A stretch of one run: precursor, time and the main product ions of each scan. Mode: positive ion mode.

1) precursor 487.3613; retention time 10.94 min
strong (>30%): 487.3634
medium (5-30%): 485.3606 321.2359 355.2170 373.2242 295.2045 484.3468 417.0579 153.0420 346.0532 109.0629 137.1566 232.0643 292.1436 338.2475 485.4146 343.2196 459.2017 194.0449 484.8695 166.0526 192.0688 94.9250 198.0331 251.1678 475.4787 137.0561 377.2163 366.2138 467.2575 137.1333 171.1161 449.2716 472.3171 232.0130 250.0701

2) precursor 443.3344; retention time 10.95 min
strong (>30%): 165.0912 443.3329
medium (5-30%): 137.0985 355.2329 149.1086 109.1043 166.0952 165.1269 161.1290 409.3404 441.2914 261.1319 307.0922 313.2722 307.8102 305.2453 429.2754 293.1058 363.1769 149.1336 135.0856 177.0905 104.0241 123.1164 359.3346 231.2385 150.1346 198.0320 221.1968 249.0459 270.1046 383.2589 105.0718 233.1862 95.8704 175.8864

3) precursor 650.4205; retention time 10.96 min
strong (>30%): 371.1882 373.1872 321.2361
medium (5-30%): 370.1905 352.1695 353.1741 372.1912 355.1791 215.0555 322.2348 349.2418 289.0985 334.1573 299.1148 369.1987 271.0809 354.1816 350.1562 296.1380 350.2635 332.1382 647.4135 648.4274 187.0238 310.1185 565.3195 284.1420 282.0837 158.9905 308.1788 284.0898 389.2015 285.1030 351.1587 305.1642 295.0985

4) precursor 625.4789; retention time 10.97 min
strong (>30%): 327.2284 321.2387
medium (5-30%): 328.2327 622.0255 322.2428 329.2383 325.2136 323.2464 623.0349
weak (<5%): 623.3680

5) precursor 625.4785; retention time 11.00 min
strong (>30%): 327.2286 321.2390
medium (5-30%): 622.0253 328.2329 322.2378 623.0332 623.3766 329.2417
weak (<5%): 325.2122 321.0517 255.2241

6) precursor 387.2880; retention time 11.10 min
strong (>30%): 385.3570 368.2560 369.2615
medium (5-30%): 327.2263 385.2892 109.1189 135.0526 105.0648 103.0554 110.1033 336.9364 120.0808 275.1426 304.0520 101.8583 176.9690 165.1266 190.0919 213.1592 353.2453 173.1137 312.0165 368.3472 218.9205 148.9703 341.2079 370.2342 136.1134 258.2325 91.0514 133.0992 142.0035 161.1344 246.0842 121.1045 126.0941

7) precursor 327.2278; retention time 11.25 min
strong (>30%): 327.2270
medium (5-30%): 285.1766 303.1807 196.0519 325.1918 166.1012 95.0842 135.1179 191.0302 226.0866 98.9840 168.0641 144.0549 159.1234 163.0564 216.9221 233.0860 309.2626 149.9958 203.0122 174.9894 99.0275 220.9308 175.1490 210.8856 212.8660 321.1943 164.1370 186.0085 196.0185 268.1773 76.0899 119.0846 171.0094 176.1553 97.1083

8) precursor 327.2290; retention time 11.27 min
strong (>30%): 327.2293
medium (5-30%): 267.1314 325.2169 135.1203 144.0621 285.1949 173.1005 93.0749 279.2296 151.0738 267.1887 277.2865 269.1516 108.0646 157.0989 197.0190 233.8940 108.0873 237.1183 277.1971 279.0967 123.1165 162.8915 246.1901 289.0533 121.1001 197.8876 202.0392 223.0009 267.1559 152.9953 187.1680 311.1813 289.1649 273.2170 285.1725

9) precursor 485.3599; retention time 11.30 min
strong (>30%): 485.3594
medium (5-30%): 329.2492 466.2828 322.2914 160.0418 293.2388 93.0731 199.0835 150.0238 153.0421 358.3347 185.0692 191.9959 407.1558 408.0989 380.2531 124.0845 187.1137 321.2731 467.3436 483.2603 277.9325 321.1910 348.0144 371.8309 407.4607 271.8259 201.1192 235.1087 269.0050 373.2620 386.1794 386.2614 98.9860 200.9924 479.0745

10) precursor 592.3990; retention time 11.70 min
strong (>30%): 592.3997
medium (5-30%): 180.0608 589.4273 556.3695 590.4441 321.2241 299.1959 575.3902 263.0039 265.1779 478.1762 574.3979 303.0302 564.2413 159.1135 183.1056 311.1461 251.9622 126.0226 231.0330 491.3997 105.0749 160.1178 243.2050 309.2503 546.2883 555.3376 557.3547 260.7298 315.2231 465.1542 107.0865 145.1017 258.1045 320.2189 349.2924

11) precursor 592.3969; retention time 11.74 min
strong (>30%): 592.3982
medium (5-30%): 180.0676 575.4006 574.3884 166.0537 590.4173 197.1277 535.2869 589.4341 95.0877 510.3156 213.0516 187.1556 327.2142 286.8809 535.6457 159.1175 161.1437 123.0745 105.0769 157.1003 177.1636 195.1762 465.6968 107.0868 419.2404 491.9638 155.0726 267.2167 573.3148 343.1601 355.1904 280.0671 304.2667 189.1673 382.3176

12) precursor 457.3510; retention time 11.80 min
strong (>30%): 457.3488
medium (5-30%): 416.2534 163.1445 187.1445 204.1836 438.7585 180.1136 209.0781 121.1018 216.2113 297.2428 455.3392 417.2771 166.0986 213.1629 339.7845 283.2832 365.6738 199.0750 201.1219 285.2706 354.1858 358.2051 284.8220 115.9607 215.1770 268.9852 203.1856 266.1370 364.3788 117.0722 137.1333 197.1975 341.2888 173.0874 283.1694

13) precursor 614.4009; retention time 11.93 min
strong (>30%): 334.1614 335.1667 291.0989 332.1414
medium (5-30%): 277.0889 203.0577 353.1705 269.0771 337.1693 199.0033 225.0434 198.0306 235.0569 278.1058 275.0723 167.0428 327.2339 335.2274 188.0136 420.2427 311.0728 200.0233 303.2623 338.1593 106.0021 295.0976 312.1158 312.2659 429.3376 447.1130 224.0514 283.2900 147.9628 311.2972 311.1394 214.0220

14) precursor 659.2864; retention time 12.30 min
strong (>30%): 659.2888
medium (5-30%): 265.1456 351.2604 382.2011 435.3301 392.2812 643.9804 546.7996 298.1641 357.0398 418.0977 301.1381 159.1134 276.1193 133.0969 418.2155 312.2938 327.2301 341.0902 200.1449 365.1266 419.4726 435.7782 500.1276 583.0846 223.1196 543.3191 321.1552 324.1580 472.1772 227.0561 219.0557 377.2818 416.0760 302.2142 305.2488

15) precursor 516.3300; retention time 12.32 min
strong (>30%): 160.0396 178.0507 238.0700
medium (5-30%): 134.0605 196.0609 132.0446 161.0404 516.3279 161.0020 301.1371 179.0504 107.0452 162.0960 315.9225 151.1496 475.3227 244.0739 374.2638 329.2455 65.0271 106.0655 259.1468 104.0473 201.0177 152.0282 135.0661 165.0959 239.0737 358.2617 422.2620 351.1898 411.7087 444.1294 133.0259 194.9986 133.0540

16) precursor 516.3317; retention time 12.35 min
strong (>30%): 160.0395 238.0699 178.0498 134.0596
medium (5-30%): 239.0765 147.1127 172.0429 327.1602 160.0750 284.3076 196.0584 234.1310 147.9940 473.2832 281.1925 284.1669 289.1071 273.1183 277.9520 237.0844 275.1093 312.1531 397.9547 455.7491 251.1298 161.0296 206.0453 406.0851 457.8392 133.0647 185.0151 305.1375 181.0537 196.9016 159.1208 183.0598

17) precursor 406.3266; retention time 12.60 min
strong (>30%): 136.0382
medium (5-30%): 360.3234 388.2849 361.3221 108.0454 110.0606 332.2154 109.1001 362.3098 262.1405 137.0432 223.0452 252.7356 138.0541 148.1826 295.2363 305.1964 133.1046 171.0093 209.0290 284.2606 321.1950 158.0943 206.0802 227.0768 123.1200 217.2001 222.1329 179.9933 188.0853 192.0176 292.8810 389.2902 108.0810 124.1241 174.9893

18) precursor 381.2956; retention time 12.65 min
strong (>30%): 185.0094 189.0053 170.9948 174.9900 142.9986 199.0263 184.9847 203.0214 181.0524 187.0055 153.0207 198.9992 152.9986 191.0027 172.9893 167.0352
medium (5-30%): 186.9825 213.0433 179.0355 130.9997 195.0664 183.0480 132.9987 157.0144 165.0174 201.0197 186.0121 337.1656 171.0279 156.9807 339.1746 243.0684 140.9909 341.1796 183.0221 145.0142

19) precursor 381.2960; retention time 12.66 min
strong (>30%): 189.0043 170.9947 185.0099 199.0262 174.9897 199.0009 153.0219 184.9854 187.0045 143.0016 156.9803 203.0204 201.0208 144.9955
medium (5-30%): 225.0417 169.0153 183.0450 181.0540 157.0162 167.0361 145.0171 147.0104 195.0646 186.0163 155.0338 171.0353 131.0016 335.1489 141.0209 165.0217 186.9821 191.0005 172.9935 139.0036 167.0092 209.0819

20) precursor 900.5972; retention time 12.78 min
strong (>30%): 492.3091 357.2782 864.5707 355.2631 508.3047
medium (5-30%): 339.2672 309.2560 493.3129 337.2492 356.2692 866.5750 510.3165 321.2525 154.0493 711.5331 849.5810 509.3111 865.5641 885.5979 136.0394 494.3187 848.5797 338.2485 396.2020 713.5539 344.1788 327.2572 261.1985 496.5241 174.1008 359.2967 493.4285 358.2845 883.6149 149.1303 226.0596

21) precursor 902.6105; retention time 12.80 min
strong (>30%): 492.3099 493.3146 355.2611
medium (5-30%): 864.5710 508.3066 339.2704 357.2757 358.2757 865.5710 866.5848 236.0904 309.2617 848.5721 494.3060 321.2575 509.3050 337.2534 693.5140 215.1764 231.1647 93.0671 245.1486 900.6267 526.3169 882.5586 260.8740 263.2036 189.1554 167.1247 396.9400 445.6548
weak (<5%): 328.1747 495.3308 173.1369 299.1015 259.1641

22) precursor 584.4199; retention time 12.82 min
strong (>30%): 109.1038 159.1152 157.1007 147.1189 145.1033 119.0851 173.1311 175.1464 201.1626 171.1187 169.1020 221.1521
medium (5-30%): 143.0863 155.0835 107.0857 135.1163 209.1293 183.1123 133.1039 261.1647 121.1010 187.1462 197.1347 278.1982 187.1061 159.0794 105.0710 186.1320 267.2098 146.1038 195.1184 207.1182 131.0850 211.1501 177.1230 196.1261

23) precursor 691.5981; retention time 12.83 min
strong (>30%): 691.5947 321.2349
medium (5-30%): 322.2430 299.2581 689.5795 318.1234 328.1422 349.2400 322.2885 389.2079 160.0774 415.3905 604.7854 306.2390 584.0682 659.3442 177.0268 229.0430 129.0529 190.8926 455.2185 653.3859 139.1141 212.1066 405.3121 512.2058 209.1267 471.2483 261.2208 369.2360 536.1375 654.4076 265.2683 382.7604 469.1966 528.0082

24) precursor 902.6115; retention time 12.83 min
strong (>30%): 492.3097
medium (5-30%): 493.3125 508.3017 355.2585 357.2788 339.2661 321.2582 864.5688 356.2546 865.5817 509.3129 337.2471 494.3149 342.1662 247.1732 849.5788 848.5914 866.5964 136.0389 510.3094 885.5995 161.1354 396.2214 297.2720 440.4458 712.5335 358.2835 134.9653 493.3999 141.9464 95.0818 192.0699 309.2621 322.2635
weak (<5%): 537.2611 201.1688

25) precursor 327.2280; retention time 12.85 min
strong (>30%): 327.2300
medium (5-30%): 233.8960 235.8947 215.8885 222.8586 220.8640 261.8999 202.8675 325.2119 165.1150 118.9654 243.8888 90.0639 240.8745 147.0427 201.0258 147.0017 194.8770 201.0004 251.9398 113.0952 202.8956 309.2412 95.0856 147.1102 167.1452 218.8848 230.8720 99.9711 217.8942 253.8972 309.2063 220.9482 230.1422 305.9572 232.9795

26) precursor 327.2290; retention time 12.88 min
strong (>30%): 327.2270 233.8950
medium (5-30%): 215.8911 230.8600 126.9684 230.8817 116.9691 192.8741 210.8769 217.8923 261.8918 214.0945 238.8720 325.2153 220.8726 263.8814 195.0345 245.8748 180.8639 280.2068 134.1146 161.1383 148.0690 188.0443 59.9206 131.0910 117.9901 176.8551 211.0399 257.9161 124.0865 61.0025 165.1201 213.1357 240.8743 254.8669

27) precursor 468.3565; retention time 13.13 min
strong (>30%): 468.3540 359.1916 341.2899 466.5375
medium (5-30%): 166.9528 343.2855 284.1202 181.1609 220.1752 144.1003 177.1091 163.1490 421.2850 169.1508 333.1415 219.0117 229.0283 145.1090 352.2298 123.1165 178.1343 213.1609 298.3427 154.0519 119.0874 166.0961 181.0378 181.1154 367.3826 141.0151 159.0934 199.0189 109.1085 191.0001 147.1177 196.0687

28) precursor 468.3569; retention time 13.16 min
strong (>30%): 468.3513 186.0613 378.2359
medium (5-30%): 421.2952 466.2872 297.1523 452.2888 345.2879 259.0986 257.0804 137.0122 158.9729 227.0650 420.3088 240.0688 363.0252 439.1705 137.0959 378.2056 461.6795 172.0638 215.1399 351.0331 126.0211 305.2823 102.0167 133.0991 189.1638 197.0830 206.0853 304.2285 185.0113 388.3068 398.2879 199.0238 237.1243

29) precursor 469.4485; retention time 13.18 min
strong (>30%): 469.4518 186.0638
medium (5-30%): 189.0080 177.1381 213.0418 197.1093 231.0541 349.3221 450.3253 172.0612 250.0412 357.2012 161.1028 345.1867 143.0119 161.1583 360.4017 431.3081 187.0682 452.0057 162.9067 175.0096 155.9722 234.1554 242.1275 360.1942 137.1262 205.1504 209.0378 351.2594 361.2097 150.0250 172.9911 195.0124 323.2102 340.9983

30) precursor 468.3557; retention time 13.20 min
strong (>30%): 468.3555
medium (5-30%): 186.0649 305.2738 176.9899 466.5260 361.2099 175.0053 429.1677 343.1945 259.2264 178.9983 136.0446 283.1424 203.0212 375.2744 140.0686 383.2740 210.1024 204.0726 382.2163 418.2639 117.0742 164.9808 324.2901 307.2870 130.9817 161.0951 187.0726
weak (<5%): 173.9907 330.9316 342.2068 366.9936 143.0331 167.9893 171.9957 243.1212

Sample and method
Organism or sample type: Homo sapiens
Instrument: maXis
Study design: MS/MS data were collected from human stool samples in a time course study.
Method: maXis instrument, MS/MS
Material: stool
Project: Human Stool Study from Human Stool
